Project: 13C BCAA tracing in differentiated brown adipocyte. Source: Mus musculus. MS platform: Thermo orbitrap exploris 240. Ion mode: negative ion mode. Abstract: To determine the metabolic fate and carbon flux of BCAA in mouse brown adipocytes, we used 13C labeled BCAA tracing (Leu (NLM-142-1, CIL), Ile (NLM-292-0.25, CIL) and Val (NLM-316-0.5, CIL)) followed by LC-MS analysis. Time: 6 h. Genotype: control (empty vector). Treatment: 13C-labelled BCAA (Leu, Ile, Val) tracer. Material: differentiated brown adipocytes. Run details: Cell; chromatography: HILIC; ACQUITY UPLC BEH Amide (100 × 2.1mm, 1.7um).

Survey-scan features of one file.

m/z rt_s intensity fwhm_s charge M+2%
376.1509 340 2.3e5 3 - -
405.1043 340 2.0e5 3 - -
375.1406 340 1.8e5 3 - -
263.1002 340 1.8e5 6 - -
352.1067 340 1.8e5 3 - -
74.0247 340 1.4e5 12 - -
122.0856 340 1.4e5 4 - -
382.1115 340 1.2e5 3 - -
405.1145 340 1.1e5 4 - -
238.0253 340 1.1e5 4 - -
147.9466 340 1.0e5 13 - -
404.0808 340 9.7e4 3 - -
103.0037 340 9.5e4 14 - -
219.0655 340 8.5e4 5 - -
126.0309 340 7.2e4 13 - -
267.0835 340 7.0e4 9 - -
119.0261 341 6.8e5 9 - -
344.0721 341 2.7e5 6 - -
202.0725 341 2.6e5 12 - -
373.1346 341 2.1e5 6 - -
153.0669 341 1.8e5 8 - -
211.0393 341 1.6e5 3 - -
171.0775 341 1.6e5 6 - -
437.1234 341 1.6e5 5 - -
420.0588 341 1.5e5 6 - -
260.9803 341 1.4e5 16 - -
463.0931 341 1.2e5 7 - -
293.0688 341 1.1e5 3 - -
383.1419 341 1.0e5 5 - -
321.1305 341 9.6e4 11 - -
323.0662 341 8.3e4 9 - -
491.0144 341 8.0e4 21 - -
284.0518 341 7.5e4 7 - -
425.1410 341 7.3e4 10 - -
145.0143 341 6.9e4 13 - -
224.0677 342 9.4e5 3 - -
259.1201 342 3.1e5 5 - -
202.0264 342 1.2e5 17 - -
303.1100 342 1.2e5 5 - -
329.1099 342 9.9e4 8 - -
275.0541 343 3.6e5 11 - -
483.1732 343 3.3e5 5 - -
193.0717 343 2.4e5 5 - -
214.0292 343 1.4e5 6 - -
367.0894 343 1.2e5 10 - -
277.0511 343 1.0e5 11 - -
393.0459 343 9.2e4 4 - -
385.1133 343 8.1e4 6 - -
311.0434 343 8.1e4 5 - -
72.9931 344 8.4e5 7 - -
218.0332 344 8.1e5 14 1 8
102.0196 344 6.1e5 5 - -
469.1245 344 5.8e5 5 1 -
333.1306 344 4.3e5 12 1 -
179.0507 344 3.0e5 7 - -
371.0637 344 1.9e5 5 - -
258.9823 344 1.3e5 16 - -
246.0496 344 1.1e5 4 - -
97.0295 344 1.0e5 11 - -
202.9875 344 7.9e4 6 - -
179.0649 344 7.9e4 6 - -
202.0895 344 6.9e4 11 - -
282.0832 345 1.1e6 4 1 6
73.0295 345 6.4e5 16 - -
546.1725 345 6.2e5 9 - -
321.0805 345 5.1e5 7 1 -
155.0115 345 4.1e5 4 - -
328.1074 345 3.8e5 10 - -
337.0544 345 3.2e5 7 - -
196.0017 345 2.5e5 6 - -
83.0138 345 1.9e5 6 - -
205.0525 345 1.9e5 9 - -
328.0708 345 1.3e5 3 - -
201.0381 345 1.2e5 6 - -
328.0529 345 9.5e4 4 - -
243.0490 345 9.2e4 11 - -
184.0285 345 9.0e4 10 - -
127.0013 345 8.7e4 14 - -
99.0451 345 8.6e4 8 - -
344.1346 345 8.5e4 10 - -
277.0332 345 7.3e4 8 - -
171.0663 345 6.3e5 4 - -
299.0063 345 5.7e5 8 - -
225.0616 345 5.6e5 11 - -
85.0295 345 5.5e5 6 - -
269.0879 345 5.2e5 12 - -
245.0779 345 4.6e5 10 1 -
481.1199 345 4.4e5 5 1 -
321.0680 345 3.8e5 6 1 -
95.0138 345 3.5e5 8 - -
125.0244 345 3.5e5 7 - -
215.0274 345 3.3e5 9 - -
271.0672 345 3.1e5 8 - -
225.0518 345 3.1e5 4 - -
202.0739 345 3.0e5 3 - -
261.0593 345 2.7e5 7 - -
215.0396 345 2.4e5 11 - -
298.1145 345 2.3e5 9 - -
222.0620 345 2.3e5 13 - -
177.0404 345 2.1e5 10 - -
290.0454 345 1.9e5 3 - -
403.0830 345 1.5e5 7 - -
268.0676 345 1.4e5 5 - -
115.0401 345 1.4e5 10 - -
403.0706 345 1.4e5 6 - -
336.0242 345 1.3e5 7 - -
261.0467 345 1.3e5 5 - -
321.0131 345 1.2e5 4 - -
215.0416 345 1.2e5 12 - -
99.0087 345 1.1e5 6 - -
335.0749 345 1.1e5 4 - -
159.0775 345 9.5e4 5 - -
425.0525 345 9.1e4 4 - -
226.1197 345 9.0e4 4 - -
400.1279 345 9.0e4 3 - -
173.0567 345 8.7e4 9 - -
401.0753 345 8.2e4 4 - -
135.9451 345 8.2e4 13 - -
343.0617 345 8.1e4 4 - -
163.0248 345 7.7e4 12 - -
242.0783 345 7.6e4 9 - -
299.0986 345 7.6e4 4 - -
91.0036 345 7.3e4 8 - -
235.0201 345 7.0e4 4 - -
72.9931 346 9.2e5 3 - -
223.0200 346 4.9e5 9 1 -
221.0667 346 4.6e5 9 1 -
283.0293 346 3.0e5 10 - -
305.0233 346 2.4e5 7 - -
165.0404 346 1.9e5 5 - -
279.0895 346 1.6e5 4 - -
207.0510 346 1.6e5 6 - -
360.0968 346 1.5e5 4 - -
153.0169 346 1.5e5 7 - -
381.0090 346 1.5e5 9 - -
320.9971 346 1.0e5 7 - -
129.0194 346 9.8e4 8 - -
419.0479 346 9.3e4 7 - -
132.0303 346 9.0e4 6 - -
126.0561 346 8.0e4 16 - -
449.1081 346 8.0e4 6 - -
473.2388 346 7.6e4 6 - -
263.0126 346 7.6e4 11 - -
314.9804 346 7.5e4 8 - -
158.9391 346 7.3e4 6 - -
111.0200 347 4.1e5 6 - -
342.0825 347 3.8e5 5 - -
337.0453 347 2.0e5 7 - -
133.0143 347 8.8e4 21 - -
344.0394 347 8.0e4 3 - -
365.0315 347 7.9e4 7 - -
463.0121 347 7.0e4 6 - -
114.0561 348 8.2e5 4 - -
146.9660 348 6.1e5 3 - -
116.9725 348 1.2e5 8 - -
294.1196 348 9.2e4 3 - -
513.1551 349 9.9e4 2 - -
354.0479 349 8.7e4 3 - -
190.0371 349 7.3e4 16 - -
146.9660 350 8.8e5 5 - -
155.0018 350 7.1e5 8 1 -
333.0917 350 3.1e5 4 1 -
315.0810 350 3.0e5 7 1 -
116.0628 350 1.7e5 3 - -
220.0075 350 1.6e5 6 - -
115.0594 350 1.4e5 4 - -
256.0678 350 7.1e4 5 - -
219.9776 351 8.0e4 7 - -
116.0354 351 4.2e5 5 1 19
194.9058 351 1.6e5 6 - -
197.0429 351 1.3e5 8 - -
240.0362 351 1.2e5 6 - -
302.0730 352 7.0e5 9 1 -
235.9536 352 1.8e5 5 - -
237.0616 352 1.5e5 19 - -
288.0619 352 1.4e5 8 - -
213.0173 352 1.3e5 6 - -
174.9924 352 1.3e5 13 - -
143.9914 352 1.2e5 8 1 -
99.0064 352 1.0e5 7 - -
278.0006 352 8.2e4 6 - -
158.9888 355 9.7e5 5 - -
252.8926 355 2.5e5 2 - -
172.9579 355 1.9e5 7 - -
162.9398 355 1.4e5 2 - -
94.9806 355 1.1e5 6 - -
350.8690 356 1.9e5 4 - -
179.0381 356 1.1e6 3 - -
179.0561 356 9.4e5 5 - -
238.0933 356 4.0e5 6 - -
235.1817 356 3.1e5 9 1 -
207.0636 356 2.1e5 7 - -
172.0727 356 1.6e5 7 - -
235.9737 356 1.5e5 6 - -
129.0194 356 1.3e5 7 - -
233.0780 356 1.0e5 8 - -
209.0667 356 9.9e4 3 - -
236.1657 356 9.5e4 7 - -
212.0330 356 8.7e4 3 - -
173.0568 356 7.9e4 11 - -
